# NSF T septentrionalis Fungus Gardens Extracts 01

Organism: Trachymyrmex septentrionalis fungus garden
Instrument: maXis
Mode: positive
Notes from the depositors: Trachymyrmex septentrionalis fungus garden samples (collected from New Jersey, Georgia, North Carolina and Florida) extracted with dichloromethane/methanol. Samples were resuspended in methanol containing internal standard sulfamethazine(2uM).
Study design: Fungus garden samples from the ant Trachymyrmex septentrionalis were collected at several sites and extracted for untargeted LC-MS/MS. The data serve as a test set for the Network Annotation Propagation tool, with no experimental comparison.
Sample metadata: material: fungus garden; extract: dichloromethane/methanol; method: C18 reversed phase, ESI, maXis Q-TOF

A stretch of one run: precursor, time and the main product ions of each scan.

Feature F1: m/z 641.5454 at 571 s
237.2204   11, 254.2502   4, 305.2921   6, 309.2900   5, 323.2697   8, 324.2531   4, 333.2905   31, 334.2891   11, 341.2762   7, 351.2999   100, 352.2856   71, 353.2859   14, 369.3087   72, 370.3121   18, 387.3269   5, 639.4558   9, 641.5437   31

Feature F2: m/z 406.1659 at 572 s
167.9930   37, 168.9960   6, 169.1021   12, 173.0417   4, 183.1160   17, 195.1177   14, 197.1320   15, 210.1390   4, 238.1720   32, 239.1791   100, 240.1838   18, 404.1498   18, 404.2993   4, 406.1652   14

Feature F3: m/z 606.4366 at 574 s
192.0653   6, 217.1188   9, 258.1462   4, 276.1591   19, 280.1576   7, 286.1431   4, 304.1555   19, 305.1544   5, 308.2923   10, 310.3068   6, 322.1653   100, 323.1653   19, 388.2862   8, 434.2875   26, 435.2974   7, 547.4257   5, 603.3620   7, 603.4401   8, 604.3772   6, 604.4304   6

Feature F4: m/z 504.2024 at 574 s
182.0903   11, 191.1376   15, 212.1604   10, 235.0223   10, 251.0468   100, 252.0552   19, 297.2720   11, 325.2475   12, 334.1772   11, 338.2817   11, 356.1118   11, 373.0987   12, 374.2900   14, 420.3741   15, 487.3263   15, 501.2761   11, 501.3923   16, 501.4775   12, 501.5341   14, 502.2782   30, 502.3470   15, 502.4383   52

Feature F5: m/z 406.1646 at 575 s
167.9926   13, 169.1035   6, 170.1112   4, 180.0915   5, 181.1024   6, 183.1182   9, 195.1161   37, 196.1218   5, 197.1309   10, 237.1649   8, 238.1722   100, 239.1759   54, 240.1845   23, 241.1911   5, 404.1512   37, 406.1599   11

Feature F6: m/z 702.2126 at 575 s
223.0639   35, 225.0447   15, 266.9980   8, 281.0518   13, 285.0088   24, 286.0118   10, 297.0810   5, 299.0626   46, 300.0663   11, 301.0574   6, 303.0228   5, 341.0190   16, 342.0206   4, 355.0696   100, 356.0706   23, 357.0665   15, 359.0286   42, 360.0290   6, 361.0237   8, 371.0980   6, 373.0866   5, 429.0860   10

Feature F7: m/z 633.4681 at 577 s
174.1381   2, 211.1478   4, 218.0999   2, 220.0523   2, 223.1416   2, 233.0983   2, 235.1426   3, 237.1664   2, 251.1458   3, 277.2027   4, 280.2077   4, 297.2787   3, 362.3406   8, 377.3239   3, 465.3123   2, 477.1460   2, 495.4267   2, 515.4639   2, 630.4619   3, 631.4194   5, 631.4790   8, 633.4683   100

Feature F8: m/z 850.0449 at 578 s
807.9986   100, 809.0029   17, 847.5478   19, 848.5201   6

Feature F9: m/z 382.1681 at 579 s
166.9836   4, 167.9924   5, 199.9650   100, 200.9693   8, 201.9607   14, 380.2989   10, 380.3294   4

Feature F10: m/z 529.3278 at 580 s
219.1911   5, 224.2024   11, 225.2050   5, 231.1143   6, 236.1947   6, 245.2255   12, 255.2067   5, 280.2626   12, 281.2649   8, 314.0707   5, 323.2904   5, 362.3425   100, 363.3463   30, 364.3437   8, 384.1444   13, 429.2422   11, 508.4113   7, 526.4488   5, 526.5338   11, 527.3667   7, 527.4257   27, 527.5486   6

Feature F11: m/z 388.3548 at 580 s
304.1719   100, 305.1758   17, 306.1682   10, 308.2937   6, 386.2508   74, 388.3547   18

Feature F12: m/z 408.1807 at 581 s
167.9946   15, 171.1143   8, 239.1784   11, 284.2958   100, 285.2963   11, 305.2238   5, 366.3740   43, 367.3777   10, 388.0518   4, 406.3441   8

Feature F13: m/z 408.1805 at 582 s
167.9934   12, 168.9974   6, 171.1146   8, 185.1329   6, 207.1132   4, 239.1799   10, 240.1865   6, 284.2941   100, 284.7794   5, 285.2943   18, 286.3057   4, 330.1483   5, 366.3703   49, 367.3712   12, 368.3742   5, 391.3220   4, 406.1709   8, 406.3178   9

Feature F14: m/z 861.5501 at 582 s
231.1155   22, 283.2629   57, 366.3743   64, 367.3737   15, 376.1696   14, 415.1695   71, 416.1816   31, 471.2397   55, 472.2306   14, 494.3531   13, 495.3218   23, 495.3810   16, 496.4113   16, 527.2971   100, 528.3027   23, 563.2298   17, 675.3561   21, 719.4501   13, 858.5371   20, 859.5411   26, 859.5766   24, 861.5547   54

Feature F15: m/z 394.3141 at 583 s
167.9927   17, 185.0956   17, 191.1793   17, 193.1965   16, 197.2120   17, 199.1479   23, 201.9561   27, 239.1069   16, 240.2415   15, 245.1891   15, 275.2749   33, 288.6870   16, 291.2681   16, 309.2928   15, 310.3069   17, 346.3518   20, 374.2836   17, 379.1880   15, 392.2953   49, 392.3310   44, 392.3903   100, 394.3129   54

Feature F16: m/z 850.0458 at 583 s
366.3737   9, 482.3478   4, 808.0011   100, 809.0020   13, 847.5567   17

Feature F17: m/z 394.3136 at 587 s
167.9944   6, 198.1871   5, 199.9650   7, 224.1997   5, 226.1221   4, 226.2214   4, 229.1534   6, 233.2303   4, 268.2602   5, 275.2765   7, 276.2765   6, 293.2906   9, 294.2802   7, 310.3087   25, 311.3130   15, 392.3021   6, 392.3894   100

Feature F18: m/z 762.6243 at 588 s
184.0717   18, 236.1526   7, 245.1125   4, 366.3703   5, 367.3762   7, 368.3814   5, 392.3922   16, 393.3899   14, 447.2671   10, 448.2415   4, 480.3678   9, 482.3842   5, 498.3815   27, 499.3814   10, 500.3934   25, 501.3967   6, 575.4980   4, 581.3464   4, 759.5070   4, 760.3498   4, 760.6093   16, 762.6241   100

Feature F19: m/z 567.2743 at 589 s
194.0997   12, 199.9603   12, 215.1389   12, 236.1518   12, 240.1816   12, 245.2271   34, 263.2412   14, 281.2991   12, 282.2794   100, 283.2790   17, 310.3086   88, 311.3057   14, 312.3271   14, 359.2970   11, 400.2913   34, 401.2048   12, 401.2904   17, 548.3060   11, 564.4045   16, 564.5413   19, 565.5032   15, 565.5477   11

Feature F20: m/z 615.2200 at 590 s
167.9923   17, 448.2328   100, 449.2390   25, 450.2383   8

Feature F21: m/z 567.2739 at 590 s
167.9921   10, 207.1938   13, 242.2903   9, 247.1495   8, 251.1343   8, 253.0562   9, 256.1130   16, 282.2776   100, 299.3111   21, 308.2902   17, 310.3141   46, 311.2968   10, 312.3168   10, 327.3383   9, 400.2823   26, 402.2827   8, 411.3025   9, 525.3082   9, 564.4557   19, 564.5180   10, 564.6344   8, 565.3018   12

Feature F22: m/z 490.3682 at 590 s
182.1073   2, 222.1276   2, 226.1674   2, 228.2332   2, 256.2097   2, 275.2361   2, 295.2068   3, 320.1463   3, 321.2212   2, 322.2281   5, 325.2544   2, 360.3306   2, 362.1641   4, 390.1437   2, 408.2910   9, 409.2998   2, 431.3244   2, 470.1960   2, 471.3834   3, 487.4147   2, 488.4214   11, 490.3675   100

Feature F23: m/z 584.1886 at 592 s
177.0477   5, 185.1019   6, 187.1485   9, 211.1428   4, 241.1939   7, 245.1132   18, 246.1119   5, 253.1892   6, 282.1889   26, 283.1856   8, 284.2004   5, 297.2929   5, 301.2148   7, 307.1323   7, 335.1219   21, 336.1298   11, 417.2013   100, 418.2059   25, 519.4643   5, 582.3277   7, 582.4380   4, 582.4724   5

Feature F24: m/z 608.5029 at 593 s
173.1320   12, 187.1483   11, 199.1497   9, 227.1764   12, 253.1921   21, 255.2127   15, 296.2959   16, 299.0706   17, 306.2782   9, 308.2938   28, 310.3101   100, 311.3125   21, 339.2659   11, 348.3257   15, 362.3456   23, 440.3904   11, 520.4517   9, 562.5057   26, 605.4618   32, 606.4510   33, 606.5275   12, 608.5094   13

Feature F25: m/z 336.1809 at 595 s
164.0549   7, 167.9929   33, 185.1275   7, 186.1809   7, 198.1141   5, 217.1286   7, 226.1552   7, 252.1702   6, 256.2637   100, 257.2749   14, 280.1299   6, 297.2607   5, 318.2215   6, 322.0971   8, 333.2327   4, 334.2529   26, 334.3057   5, 336.1830   13

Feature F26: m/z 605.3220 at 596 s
167.9921   66, 168.9916   21, 169.9901   23, 170.9653   21, 181.0418   78, 194.9226   19, 210.0107   21, 211.1527   22, 213.0184   52, 221.1135   29, 239.1822   29, 306.2682   20, 308.2936   35, 310.3082   100, 360.3297   25, 396.1432   77, 397.1439   66, 432.3270   21, 438.3714   20, 562.4978   41, 603.3953   22, 603.4403   47

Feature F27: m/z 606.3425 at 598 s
167.9910   53, 168.9996   12, 169.9879   10, 175.1103   10, 187.1470   14, 197.1281   12, 276.0480   15, 308.2920   38, 310.3100   50, 311.3119   13, 325.1923   12, 344.1117   15, 345.1123   13, 346.3278   11, 348.3250   11, 360.3215   12, 412.1715   11, 521.3265   28, 603.4030   100, 603.5459   12, 604.4078   40, 604.5172   20

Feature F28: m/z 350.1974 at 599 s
166.8454   9, 167.9941   100, 168.9899   30, 169.9866   21, 203.0868   12, 205.1185   8, 228.2271   11, 233.1139   10, 245.1795   8, 270.2830   18, 271.2785   11, 282.1859   8, 294.1370   12, 294.2162   6, 311.0393   12, 319.1234   9, 320.1908   17, 348.1880   30, 348.2318   15, 348.2714   65, 348.3308   8, 350.1945   62

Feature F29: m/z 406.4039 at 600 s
184.1688   16, 187.1109   9, 198.1827   11, 209.1290   10, 210.1889   9, 224.1998   10, 229.1560   11, 233.2296   12, 238.2180   11, 240.2299   8, 266.2524   15, 289.2855   11, 294.2765   18, 307.3083   8, 308.2889   12, 322.3120   18, 324.3255   73, 350.3384   41, 404.3018   9, 404.3284   16, 404.3932   23, 406.4011   100

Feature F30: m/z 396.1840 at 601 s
166.9862   5, 199.9653   100, 200.9689   10, 201.9617   11, 394.3444   33

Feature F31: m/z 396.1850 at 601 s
166.9854   7, 199.9660   100, 200.9681   9, 201.9614   17, 394.3103   6, 394.3450   22

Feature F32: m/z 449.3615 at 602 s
167.9952   19, 173.0992   13, 211.1859   12, 221.1333   13, 225.1557   12, 253.2570   12, 261.2603   14, 270.1501   13, 275.1574   13, 279.2115   17, 280.2105   15, 282.2415   12, 327.3125   16, 335.2567   15, 362.2167   12, 380.1750   10, 398.3932   13, 430.2694   12, 430.3394   16, 431.2285   14, 447.3016   20, 447.3644   100

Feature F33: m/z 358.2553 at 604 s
176.0492   3, 184.1405   4, 190.0686   3, 202.1209   3, 213.1660   3, 218.0991   2, 219.1113   5, 232.1122   3, 249.1507   2, 283.2432   2, 286.1624   2, 287.2815   2, 288.1880   3, 298.3262   3, 338.3022   2, 355.3743   4, 356.2373   5, 356.2929   18, 356.3284   5, 356.3742   3, 356.4266   4, 358.2558   100

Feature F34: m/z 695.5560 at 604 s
231.1182   19, 234.1351   17, 237.2217   20, 252.2770   15, 254.2473   43, 282.2791   39, 333.2852   15, 343.2606   32, 351.3085   23, 352.3029   27, 362.3404   18, 379.2981   60, 395.3215   22, 397.3066   100, 398.3225   17, 415.3210   21, 659.3650   16, 662.6497   15, 680.6549   32, 692.4482   19, 693.4578   30, 693.6201   26

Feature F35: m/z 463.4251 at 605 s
187.1107   5, 256.2631   100, 257.2696   25, 282.2331   4, 298.2256   5, 299.0661   4, 338.3412   57, 339.3442   32, 460.3733   5, 461.3835   11

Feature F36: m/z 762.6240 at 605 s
184.0722   5, 197.0779   10, 200.1457   3, 203.1759   3, 236.1464   11, 378.2161   4, 423.3701   4, 482.3772   4, 498.3788   11, 499.3765   4, 500.3972   18, 501.3931   8, 577.5069   5, 693.9985   4, 701.5020   4, 703.5300   4, 758.5204   4, 759.5707   7, 760.4830   4, 760.5171   4, 760.6159   3, 762.6229   100

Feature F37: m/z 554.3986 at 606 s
181.1050   2, 183.1096   2, 185.0928   2, 191.1444   14, 192.1484   4, 199.1192   2, 226.0515   2, 302.2586   2, 305.2536   2, 313.2771   2, 361.3323   2, 388.1645   2, 389.0797   2, 450.3368   2, 472.3205   6, 473.3137   2, 517.4249   2, 551.5671   2, 551.6251   3, 552.3260   2, 552.4470   4, 554.3985   100

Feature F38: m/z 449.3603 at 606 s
197.1327   6, 216.1347   7, 218.1946   6, 224.1453   6, 239.1646   7, 271.2495   9, 275.2672   10, 282.2217   7, 297.2218   6, 331.2924   7, 337.2378   10, 397.3749   9, 399.3967   6, 417.3741   6, 428.3431   7, 430.2631   10, 434.3445   6, 446.3442   6, 446.3793   10, 447.2863   10, 447.3683   23, 449.3631   100

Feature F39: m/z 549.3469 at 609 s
167.9938   4, 176.1134   3, 183.2052   3, 191.1340   5, 235.1447   5, 245.1852   4, 259.1443   4, 275.0803   4, 306.1689   3, 339.3393   6, 340.3350   5, 381.3390   4, 447.5142   3, 451.1664   3, 468.3830   4, 531.3506   7, 546.3858   5, 546.4888   7, 547.3340   6, 547.3887   7, 547.4133   9, 549.3484   100

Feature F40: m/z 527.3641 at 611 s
275.0833   91, 276.0884   12, 401.2238   100, 402.2288   28, 403.2333   5, 527.3655   47

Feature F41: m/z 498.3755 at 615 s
207.1156   100, 208.1228   34, 212.1969   17, 218.1155   14, 232.1155   16, 241.1037   26, 243.2137   14, 245.1313   17, 246.1327   15, 297.1549   15, 303.2102   28, 332.2513   38, 334.2346   41, 385.3291   17, 388.3544   17, 418.3727   15, 495.3438   31, 495.3991   40, 495.4788   26, 496.3590   15, 496.4066   20, 496.4882   51

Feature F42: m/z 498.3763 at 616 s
175.0148   7, 183.1209   7, 207.1155   100, 208.1205   10, 219.1140   8, 223.1096   11, 239.0882   7, 255.1782   8, 255.2136   7, 329.2276   7, 331.2407   13, 332.2552   10, 334.2209   9, 336.2495   7, 340.2687   8, 390.3677   10, 479.3353   8, 479.3718   6, 483.3791   6, 495.3656   7, 496.3901   19, 496.4832   16

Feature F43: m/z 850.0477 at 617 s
283.2626   5, 309.2807   7, 346.2576   18, 808.0004   100, 809.0102   21, 810.0059   6, 846.5704   5, 847.5524   9

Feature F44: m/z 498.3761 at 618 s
207.1171   100, 208.1203   17, 209.1225   4, 223.1047   8, 241.1028   14, 331.2352   7, 332.2499   6, 334.2280   4, 456.4205   4, 478.4258   4, 495.4014   8, 496.3556   4, 496.4447   6, 496.4919   15

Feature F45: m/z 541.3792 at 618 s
199.0488   10, 206.1094   5, 249.1295   5, 259.1108   6, 275.0840   100, 276.0907   12, 284.2930   6, 375.2961   14, 401.2252   65, 402.2254   19, 415.2401   31, 416.2469   5, 442.3858   5, 494.4279   5, 527.3647   25, 528.3720   5, 538.4373   11, 538.5255   6, 539.4550   7, 539.5021   5, 539.5458   6, 541.3843   50

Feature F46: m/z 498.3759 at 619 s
207.1167   100, 208.1219   8, 223.1092   5, 241.1031   10, 242.1065   4, 315.2079   6, 329.2245   4, 331.2475   4, 332.2500   12, 479.4026   6, 495.3659   8, 496.4925   11

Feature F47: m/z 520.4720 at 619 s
224.2383   100, 225.2380   18, 270.2418   28, 518.4739   7

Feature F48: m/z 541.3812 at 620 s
199.0535   9, 275.0833   100, 276.0848   10, 283.2801   4, 311.3008   4, 376.2886   4, 377.3020   7, 401.2238   82, 402.2264   17, 415.2393   59, 416.2468   7, 527.3640   21, 538.5323   7, 539.4221   9, 541.3809   39

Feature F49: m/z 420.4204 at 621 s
195.2248   15, 212.1940   29, 238.1614   14, 238.2128   14, 239.1709   14, 240.2334   15, 280.2576   17, 284.2943   15, 307.2405   15, 316.2141   16, 338.3403   33, 340.3214   15, 350.3353   15, 352.3666   15, 384.2373   13, 391.3056   17, 404.3196   16, 417.2295   16, 417.3902   15, 418.3418   93, 418.4069   45, 420.4230   100

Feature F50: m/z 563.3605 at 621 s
187.1403   4, 199.0552   6, 206.1029   4, 225.1669   4, 241.1960   6, 245.2280   6, 251.0476   8, 282.2742   10, 310.3158   8, 311.0607   9, 327.0771   24, 346.2805   15, 360.2890   4, 437.1996   9, 439.2057   7, 450.3698   4, 453.2259   6, 560.3912   4, 560.5130   6, 561.3245   7, 561.4142   5, 563.3630   100

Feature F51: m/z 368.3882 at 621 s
261.1447   4, 284.2923   83, 285.0134   4, 285.3004   13, 366.3154   8, 366.3759   12, 368.3908   100

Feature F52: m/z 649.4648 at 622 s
213.0753   20, 214.0806   6, 336.3236   6, 346.2727   4, 364.3571   6, 365.2011   3, 365.3605   7, 366.3561   4, 367.3698   6, 423.1989   10, 424.2023   4, 477.3205   14, 527.3583   6, 535.3243   17, 536.3277   6, 537.3409   19, 589.4427   36, 590.4488   10, 646.5308   7, 647.4523   44, 647.5508   4, 649.4635   100

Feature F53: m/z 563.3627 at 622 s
207.1142   10, 219.1385   7, 235.1671   7, 251.0456   25, 267.1892   8, 282.2757   9, 283.2860   10, 294.2001   7, 310.3169   18, 311.3106   8, 327.0813   50, 328.0821   13, 346.2766   26, 347.2770   10, 378.1889   9, 439.2061   13, 453.2149   14, 546.3865   8, 560.5002   18, 561.4001   11, 561.5235   9, 563.3606   100

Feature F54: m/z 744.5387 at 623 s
197.0772   2, 205.0856   2, 236.0970   2, 253.1056   3, 288.1234   2, 290.1453   3, 308.1504   5, 309.1570   3, 309.2766   2, 381.2985   2, 572.3933   4, 573.3895   3, 591.4965   3, 605.5220   3, 633.4140   2, 682.5110   2, 684.5134   16, 685.5226   2, 686.5282   2, 688.5129   3, 742.5279   11, 744.5337   100

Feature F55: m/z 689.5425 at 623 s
191.1480   5, 294.2746   6, 321.2402   8, 375.3023   13, 377.3110   6, 378.3660   7, 390.2800   7, 391.2929   20, 395.3284   10, 532.5181   6, 565.3489   9, 575.4667   27, 576.4725   10, 577.4766   7, 631.4880   6, 671.5017   7, 672.5367   13, 686.4664   6, 686.5257   10, 687.4951   9, 687.5744   7, 689.5457   100

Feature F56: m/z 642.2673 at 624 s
211.0582   6, 308.2952   100, 309.2976   23, 475.2805   28, 476.2858   7

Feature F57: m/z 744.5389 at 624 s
197.0808   3, 253.1136   3, 262.1454   2, 265.1566   2, 280.1624   2, 290.1405   3, 308.1469   11, 309.1500   7, 310.1595   3, 342.2128   2, 569.3671   2, 572.3985   4, 605.5043   2, 630.3973   2, 632.4118   3, 684.5208   12, 685.5203   7, 741.5038   2, 741.5750   2, 742.5272   10, 742.6161   2, 744.5376   100

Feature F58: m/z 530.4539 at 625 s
166.9751   8, 199.1624   8, 224.2337   17, 362.2790   16, 364.2758   10, 365.3026   13, 391.2507   8, 401.2244   9, 402.2296   94, 403.2328   31, 404.2227   12, 430.2251   100, 431.2276   28, 432.2202   21, 512.3527   10, 512.4178   9, 514.3625   9, 527.5360   9, 528.3246   12, 528.4176   8, 528.4532   15, 528.5154   24

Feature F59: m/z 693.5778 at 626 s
327.0824   27, 332.9714   16, 359.3037   37, 362.3406   33, 377.3140   99, 378.2957   57, 392.2953   19, 395.3251   100, 396.3325   31, 410.3126   14, 413.3371   28, 439.2018   18, 453.2169   17, 565.3298   22, 576.4701   17, 579.3529   15, 619.3804   27, 689.5480   19, 690.5453   74, 691.4799   55, 691.5522   44, 693.5772   44

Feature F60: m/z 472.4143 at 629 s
284.2951   100, 285.2985   23, 286.2984   5, 366.3727   93, 367.3754   35, 368.3830   4, 470.4670   4, 472.4111   7

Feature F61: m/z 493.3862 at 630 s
269.1348   28, 270.1365   5, 381.2611   97, 382.2644   22, 491.3951   6, 491.4447   5, 493.3838   100

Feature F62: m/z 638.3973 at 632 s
327.0782   75, 328.0828   12, 453.2194   100, 454.2213   26, 455.2226   6, 579.3600   55, 580.3636   24, 581.3663   4

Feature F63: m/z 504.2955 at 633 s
167.9935   100, 168.0507   10, 197.0837   9, 203.1780   10, 231.1660   9, 245.2242   18, 264.2391   13, 295.2042   14, 297.2216   9, 297.2544   9, 303.7097   12, 336.1637   10, 336.2493   12, 338.2588   20, 484.4057   13, 501.3470   9, 501.3994   11, 501.4296   22, 501.4821   14, 502.2227   14, 502.4052   31, 502.4659   14
